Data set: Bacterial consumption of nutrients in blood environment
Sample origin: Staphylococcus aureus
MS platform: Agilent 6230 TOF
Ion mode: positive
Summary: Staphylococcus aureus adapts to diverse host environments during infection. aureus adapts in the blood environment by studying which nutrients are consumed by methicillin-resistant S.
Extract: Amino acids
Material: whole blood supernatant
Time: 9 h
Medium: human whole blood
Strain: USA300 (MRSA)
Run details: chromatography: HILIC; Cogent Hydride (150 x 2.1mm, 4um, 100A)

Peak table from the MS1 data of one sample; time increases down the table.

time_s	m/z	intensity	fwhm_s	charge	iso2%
707	138.584	8.4e3	12	-	-
708	311.149	1.2e4	31	-	-
708	198.122	8.6e3	9	-	-
709	166.098	1.4e4	31	-	-
709	424.288	7.9e3	38	-	-
709	283.110	7.0e3	8	-	-
709	424.364	6.7e3	211	-	-
709	183.102	6.7e3	17	-	-
710	196.107	8.5e3	21	-	-
712	115.087	2.8e4	7	-	-
712	473.345	2.7e4	8	2	-
712	135.107	2.3e4	30	-	-
712	323.173	1.7e4	5	-	-
712	681.324	1.2e4	6	-	-
712	71.063	9.0e3	17	-	-
712	728.408	7.5e3	5	-	-
713	207.060	3.4e4	15	-	-
713	513.249	2.5e4	6	-	-
713	171.055	2.0e4	7	-	-
713	520.254	1.5e4	5	-	-
713	696.338	1.4e4	12	-	-
713	604.292	1.3e4	5	-	-
713	509.260	1.2e4	7	-	-
713	427.163	1.1e4	13	-	-
713	688.332	9.9e3	5	-	-
713	849.408	9.8e3	4	-	-
713	733.331	9.6e3	12	2	-
713	301.188	9.5e3	4	-	-
713	1003.462	9.3e3	15	-	-
713	612.286	9.3e3	9	-	-
713	689.315	9.1e3	12	-	-
713	171.096	7.8e3	4	-	-
713	327.060	7.8e3	14	-	-
713	1010.452	7.6e3	17	2	-
713	495.144	7.3e3	13	-	-
714	375.146	1.4e4	6	-	-
714	355.271	1.2e4	10	-	-
714	378.199	9.9e3	148	-	-
714	864.422	9.7e3	11	-	-
714	595.247	9.2e3	11	-	-
714	1086.488	8.2e3	15	-	-
714	521.236	7.7e3	6	-	-
714	952.391	7.3e3	355	1	-
714	780.367	6.7e3	4	-	-
715	266.166	2.1e4	9	-	-
715	311.153	1.1e4	10	-	-
715	198.125	8.2e3	12	-	-
715	541.252	6.7e3	105	-	-
716	222.123	8.7e3	16	-	-
717	271.115	1.0e4	7	-	-
717	285.119	8.8e3	16	-	-
717	399.248	8.2e3	53	-	-
717	429.294	7.7e3	11	-	-
717	260.170	7.1e3	10	-	-
717	263.170	6.8e3	8	-	-
718	265.173	1.5e4	7	-	-
718	365.179	1.0e4	58	-	-
718	408.315	9.4e3	21	-	-
718	541.250	8.3e3	14	-	-
718	235.145	7.1e3	8	-	-
719	331.156	1.9e4	11	-	-
719	353.140	1.4e4	12	-	-
719	377.180	1.1e4	14	-	-
720	516.259	3.7e4	10	2	-
720	611.299	2.6e4	11	2	-
720	499.238	2.1e4	14	1	23
720	863.425	2.0e4	11	-	-
720	513.260	2.0e4	7	-	-
720	527.757	1.9e4	6	-	-
720	191.137	1.8e4	9	-	-
720	505.273	1.7e4	6	-	-
720	543.232	1.7e4	12	-	-
720	375.148	1.6e4	4	-	-
720	535.247	1.5e4	11	2	-
720	1031.506	1.4e4	11	-	-
720	619.285	1.4e4	10	2	-
720	524.253	1.3e4	11	-	-
720	347.140	1.2e4	11	-	-
720	695.842	1.1e4	6	-	-
720	779.379	1.1e4	10	2	-
720	93.092	1.1e4	79	-	-
720	409.196	1.1e4	22	-	-
720	517.254	1.1e4	155	-	-
720	417.125	1.0e4	14	-	-
720	711.317	9.6e3	10	-	-
720	703.328	9.5e3	10	2	-
720	724.324	8.9e3	10	-	-
720	787.371	8.6e3	8	-	-
720	763.325	8.4e3	11	-	-
720	557.256	7.6e3	12	-	-
720	879.399	7.5e3	10	-	-
720	831.319	7.0e3	11	-	-
720	532.244	6.9e3	6	-	-
721	210.118	1.8e4	41	-	-
721	555.292	1.7e4	13	-	-
721	310.197	1.6e4	15	-	-
721	477.275	1.4e4	7	-	-
721	1002.456	1.2e4	15	2	-
721	56.050	1.2e4	13	-	-
721	55.053	1.1e4	60	-	-
721	360.178	1.1e4	11	-	-
721	495.248	9.1e3	13	-	-
721	225.124	8.4e3	8	-	-
721	881.367	8.3e3	185	-	-
721	999.429	7.5e3	11	-	-
721	257.135	7.5e3	5	-	-
721	640.282	7.4e3	9	-	-
721	550.238	7.3e3	4	-	-
721	629.296	7.3e3	15	-	-
721	381.202	7.0e3	8	-	-
721	677.339	6.8e3	402	-	-
722	208.053	1.8e4	7	-	-
722	700.318	1.1e4	13	1	-
722	285.124	1.1e4	11	-	-
722	316.207	1.0e4	9	-	-
722	616.293	9.8e3	4	-	-
722	174.129	9.5e3	5	-	-
722	217.151	8.8e3	4	-	-
722	991.465	8.3e3	13	2	-
722	218.151	7.2e3	8	-	-
722	718.330	6.7e3	9	-	-
723	61.054	2.8e4	31	-	-
723	712.410	2.8e4	11	-	-
723	188.193	1.8e4	7	-	-
723	188.139	1.5e4	11	-	-
723	615.323	1.2e4	8	-	-
723	193.097	1.1e4	11	-	-
724	200.179	3.4e4	9	-	-
724	406.334	1.5e4	24	-	-
724	151.087	1.1e4	75	-	-
724	385.296	9.1e3	160	-	-
724	603.796	8.7e3	8	2	-
724	351.192	7.8e3	11	-	-
724	287.105	7.2e3	10	-	-
724	251.182	6.9e3	6	-	-
725	166.092	1.5e4	9	-	-
725	166.129	9.2e3	9	-	-
725	198.121	9.1e3	14	-	-
725	285.120	8.8e3	5	-	-
725	151.129	7.9e3	36	-	-
725	360.328	7.5e3	65	-	-
725	349.183	7.4e3	39	-	-
725	381.207	6.9e3	8	-	-
725	510.764	6.8e3	10	-	-
726	250.182	1.6e4	45	-	-
726	422.305	1.6e4	42	-	-
726	311.143	1.4e4	22	-	-
726	266.161	1.4e4	7	-	-
726	74.060	1.2e4	12	-	-
726	267.130	1.1e4	5	-	-
726	239.122	1.1e4	4	-	-
726	71.049	9.9e3	10	-	-
726	429.319	7.3e3	8	-	-
727	189.056	2.0e4	36	-	-
727	103.130	1.5e4	177	-	-
727	327.133	9.0e3	11	-	-
727	196.099	8.9e3	30	-	-
727	251.121	8.8e3	10	-	-
727	487.364	7.1e3	17	-	-
728	295.154	1.7e4	61	-	-
728	182.132	1.6e4	29	-	-
728	355.282	1.5e4	14	-	-
728	293.160	1.1e4	8	-	-
728	473.108	8.9e3	14	-	-
729	82.999	3.3e4	17	-	-
729	118.531	3.2e4	13	-	-
729	181.065	3.0e4	16	-	-
729	166.096	1.5e4	5	-	-
729	183.092	7.8e3	15	-	-
729	199.151	7.1e3	5	-	-
730	278.215	2.4e4	366	1	-
730	295.211	1.2e4	33	-	-
730	235.128	9.4e3	5	-	-
730	365.176	8.4e3	8	-	-
730	82.504	7.6e3	6	-	-
730	263.177	7.4e3	7	-	-
731	74.528	2.3e4	33	-	-
731	118.033	1.4e4	8	-	-
731	195.065	1.1e4	12	-	-
731	391.083	9.1e3	8	-	-
731	273.165	8.0e3	17	-	-
732	109.524	3.0e4	9	-	-
732	182.990	3.0e4	11	-	-
732	241.037	2.9e4	9	-	-
732	76.029	2.7e4	36	-	-
732	224.016	2.5e4	13	-	-
732	112.557	1.9e4	4	-	-
732	89.010	1.6e4	11	-	-
732	141.961	1.5e4	12	-	-
732	68.997	1.1e4	14	-	-
732	240.032	1.1e4	9	-	-
732	67.523	1.0e4	36	-	-
732	68.021	9.7e3	38	-	-
732	97.518	9.0e3	8	-	-
732	115.557	8.3e3	9	-	-
733	132.074	3.8e4	34	-	-
733	151.036	3.2e4	33	-	-
733	132.574	3.0e4	10	-	-
733	233.111	2.2e4	33	-	-
733	76.529	2.2e4	31	-	-
733	128.025	2.2e4	14	-	-
733	74.033	2.1e4	32	-	-
733	211.090	1.9e4	12	-	-
733	176.556	1.6e4	8	-	-
733	329.968	1.2e4	6	-	-
733	126.568	8.1e3	18	-	-
733	251.187	7.3e3	6	-	-
733	453.222	7.0e3	5	-	-
734	226.016	3.3e4	11	-	-
734	75.014	2.5e4	37	-	-
734	129.025	2.3e4	55	-	-
734	232.108	2.2e4	32	-	-
734	282.039	1.4e4	27	-	-
734	104.054	1.2e4	37	-	-
734	186.988	1.2e4	22	-	-
734	301.055	1.2e4	14	-	-
734	62.023	1.1e4	39	-	-
734	142.114	1.0e4	22	-	-
735	112.019	3.3e4	15	-	-
735	95.046	2.9e4	36	-	-
735	155.529	2.4e4	31	-	-
735	167.534	1.8e4	30	-	-
735	228.013	1.7e4	9	-	-
735	273.115	1.3e4	12	-	-
735	105.997	1.2e4	30	-	-
735	135.515	1.1e4	28	-	-
735	143.961	8.4e3	7	-	-
735	165.036	8.2e3	8	-	-
735	297.059	7.3e3	11	-	-
735	318.030	7.3e3	9	-	-
736	317.037	2.3e4	29	-	-
736	353.127	1.8e4	16	-	-
736	185.553	1.4e4	27	-	-
736	355.285	1.2e4	15	-	-
736	293.155	1.0e4	8	-	-
736	211.038	9.7e3	8	-	-
736	375.086	9.6e3	16	-	-
736	136.014	9.4e3	27	-	-
736	113.039	8.9e3	11	-	-
736	133.557	8.0e3	9	-	-
737	193.557	1.4e4	30	-	-
737	409.191	1.3e4	16	-	-
737	273.112	1.2e4	7	-	-
737	219.113	9.6e3	22	-	-
737	319.151	9.0e3	13	-	-
737	114.056	8.0e3	19	-	-
737	146.576	7.9e3	32	-	-
737	482.278	7.5e3	17	-	-
737	198.121	6.9e3	22	-	-
738	316.027	2.1e4	34	-	-
738	285.116	1.2e4	15	-	-
738	391.073	1.1e4	14	-	-
738	191.546	1.1e4	33	-	-
738	281.002	8.5e3	13	-	-
738	115.553	7.6e3	9	-	-
738	301.116	7.0e3	24	-	-
739	298.014	3.4e4	30	-	-
739	164.037	3.3e4	31	2	-
739	112.554	1.9e4	7	-	-
739	217.101	1.9e4	21	-	-
739	303.031	1.5e4	25	-	-
739	126.507	1.5e4	30	-	-
739	235.118	8.9e3	11	-	-
739	267.105	8.7e3	4	-	-
739	206.061	8.0e3	27	-	-
739	200.565	7.8e3	10	-	-
739	69.000	7.7e3	8	-	-
739	329.981	7.3e3	9	-	-
740	61.025	3.3e4	8	-	-
740	192.065	1.7e4	10	-	-
740	149.581	1.2e4	12	-	-
740	135.069	1.1e4	22	-	-
740	277.099	1.1e4	53	-	-
740	205.563	8.7e3	21	-	-
740	218.073	7.4e3	12	-	-
741	134.058	2.9e4	43	-	-
741	256.987	2.4e4	30	-	-
741	356.054	1.1e4	31	-	-
741	241.206	7.7e3	11	-	-
742	159.019	1.8e4	13	-	-
742	196.554	1.6e4	29	-	-
742	208.561	1.5e4	33	-	-
742	327.075	1.1e4	8	-	-
742	194.060	1.0e4	31	-	-
742	160.579	8.2e3	19	-	-
743	142.069	1.2e4	22	-	-
743	172.530	8.4e3	24	-	-
743	255.101	8.2e3	5	-	-
743	377.052	7.9e3	19	-	-
744	217.104	1.8e4	11	-	-
744	222.074	1.5e4	13	-	-
744	71.511	1.4e4	56	-	-
744	176.550	1.4e4	11	-	-
744	188.193	1.4e4	13	-	-
744	216.085	1.3e4	15	-	-
744	113.982	1.2e4	29	-	-
744	293.161	1.0e4	8	-	-
744	344.044	7.7e3	5	-	-
744	365.176	7.4e3	18	-	-
744	290.118	7.1e3	30	-	-
744	340.956	6.7e3	34	-	-
745	115.044	3.8e4	55	-	-
745	151.072	3.6e4	31	-	-
745	204.545	3.4e4	28	-	-
745	175.523	2.2e4	31	-	-
745	213.568	2.1e4	29	-	-
745	262.107	1.9e4	31	-	-
745	271.103	1.9e4	51	-	-
745	266.032	1.1e4	18	-	-
745	355.018	1.1e4	18	-	-
745	319.019	9.1e3	15	-	-
745	121.556	8.9e3	37	-	-
745	150.571	8.5e3	22	-	-
746	317.131	3.8e4	35	1	-
746	163.519	3.4e4	29	-	-
746	116.054	3.3e4	33	-	-
746	300.115	3.0e4	36	-	-
746	263.088	3.0e4	52	-	-
746	283.101	2.4e4	60	-	-
746	134.496	2.3e4	30	-	-
746	214.921	2.2e4	28	-	-
746	288.116	1.8e4	37	-	-
746	147.003	1.7e4	31	-	-
746	196.038	1.6e4	24	-	-
746	249.098	1.5e4	38	-	-
746	155.009	1.5e4	18	-	-
746	171.042	1.4e4	23	-	-
746	257.522	1.2e4	23	-	-
746	285.112	1.2e4	24	-	-
746	273.111	1.2e4	11	-	-
746	150.518	1.0e4	30	-	-
746	360.032	1.0e4	31	-	-
746	295.052	1.0e4	15	-	-
746	269.525	9.9e3	24	-	-
746	190.987	9.7e3	9	-	-
746	255.950	9.0e3	26	-	-
746	228.501	8.4e3	13	-	-
746	343.020	7.6e3	10	-	-
746	266.177	6.9e3	12	-	-
747	246.072	2.6e4	34	-	-
747	389.047	2.5e4	32	-	-
747	159.016	1.8e4	10	-	-
747	237.009	1.6e4	44	-	-
747	114.016	1.5e4	30	-	-
747	286.541	1.4e4	25	-	-
747	211.038	1.3e4	8	-	-
747	310.058	1.3e4	26	-	-
747	296.977	1.3e4	21	-	-
747	163.578	1.2e4	25	-	-
747	266.028	1.2e4	24	-	-
747	149.578	1.2e4	78	-	-
747	207.989	1.1e4	25	-	-
747	182.128	1.1e4	8	-	-
747	319.146	1.1e4	32	-	-
747	194.985	9.5e3	12	-	-
747	460.966	8.2e3	25	-	-
748	372.031	2.3e4	29	-	-
748	272.086	1.9e4	50	-	-
748	179.540	1.6e4	35	-	-
748	278.034	1.6e4	31	-	-
748	56.976	1.6e4	58	-	-
748	373.068	1.4e4	28	-	-
748	332.011	1.4e4	30	-	-
748	302.131	1.3e4	35	-	-
748	252.020	1.3e4	53	-	-
748	305.138	1.2e4	26	-	-
748	266.083	1.2e4	37	-	-
748	249.013	1.1e4	15	-	-
748	190.983	1.1e4	10	-	-
748	327.080	1.1e4	5	-	-
748	143.506	9.6e3	17	-	-
748	93.505	9.4e3	23	-	-
748	92.993	7.9e3	55	-	-
748	374.056	7.7e3	21	-	-
748	108.549	7.6e3	22	-	-
748	301.998	7.5e3	6	-	-
749	265.181	3.3e4	20	-	-
749	205.052	3.1e4	22	-	-
749	192.062	1.5e4	14	-	-
749	361.062	9.4e3	23	-	-
749	265.033	8.2e3	24	-	-
749	339.042	7.4e3	11	-	-
749	388.002	7.2e3	50	-	-
749	524.384	6.6e3	12	-	-
750	241.038	1.9e4	22	-	-
750	300.033	9.1e3	14	-	-
750	344.039	7.7e3	5	-	-
750	287.044	7.6e3	5	-	-
750	205.560	7.6e3	12	-	-
750	115.550	7.2e3	15	-	-
751	112.552	1.9e4	45	-	-
751	241.041	1.8e4	17	-	-
751	299.045	1.7e4	15	-	-
751	69.984	9.6e3	68	-	-
751	141.960	7.9e3	19	-	-
751	255.102	7.8e3	5	-	-
751	301.043	7.5e3	7	-	-
751	444.984	7.4e3	26	-	-
752	222.076	1.1e4	4	-	-
752	329.974	9.2e3	13	-	-
